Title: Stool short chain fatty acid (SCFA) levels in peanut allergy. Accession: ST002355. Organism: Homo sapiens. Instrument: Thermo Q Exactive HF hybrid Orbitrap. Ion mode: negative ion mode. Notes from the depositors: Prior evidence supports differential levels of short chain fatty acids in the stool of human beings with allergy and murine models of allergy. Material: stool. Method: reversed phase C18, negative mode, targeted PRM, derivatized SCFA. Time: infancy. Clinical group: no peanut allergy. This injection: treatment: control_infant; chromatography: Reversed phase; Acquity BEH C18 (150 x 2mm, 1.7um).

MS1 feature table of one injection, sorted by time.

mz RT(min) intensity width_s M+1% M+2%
164.8948 4.04 1.6e4 13 - -
453.8216 4.05 1.4e4 5 - -
397.8263 4.06 3.0e4 3 - -
325.8443 4.06 3.0e4 4 - -
217.8537 4.06 2.8e4 3 - -
201.9057 4.06 2.5e4 5 - -
182.9210 4.06 2.5e4 6 - -
171.9311 4.06 2.5e4 4 - -
446.7666 4.06 2.4e4 4 - -
388.8008 4.06 2.4e4 5 - -
259.8561 4.06 2.3e4 4 - -
294.8309 4.06 2.2e4 4 - -
194.9053 4.06 2.2e4 3 - -
164.8968 4.06 2.1e4 3 - -
236.8779 4.06 2.0e4 4 - -
354.8290 4.06 1.9e4 3 - -
410.8430 4.06 1.8e4 5 - -
198.9211 4.06 1.7e4 7 - -
455.7872 4.06 1.7e4 3 - -
251.8223 4.06 1.7e4 4 - -
357.8391 4.06 1.6e4 3 - -
385.8339 4.06 1.6e4 6 - -
319.8100 4.06 1.6e4 3 - -
286.8415 4.06 1.5e4 4 - -
426.8291 4.06 1.4e4 2 - -
213.8873 4.06 1.4e4 15 - -
382.8619 4.06 1.4e4 3 - -
190.9467 4.06 1.3e4 3 - -
186.9138 4.06 1.3e4 2 - -
253.9037 4.06 1.2e4 6 - -
369.8315 4.06 1.1e4 2 - -
274.8860 4.06 1.1e4 4 - -
393.8319 4.06 1.0e4 3 - -
379.8213 4.07 3.1e4 4 - -
320.8912 4.07 3.1e4 5 - -
379.8398 4.07 3.0e4 5 - -
307.8752 4.07 2.9e4 4 - -
378.7790 4.07 2.8e4 3 - -
474.8347 4.07 2.7e4 5 - -
220.8490 4.07 2.7e4 4 - -
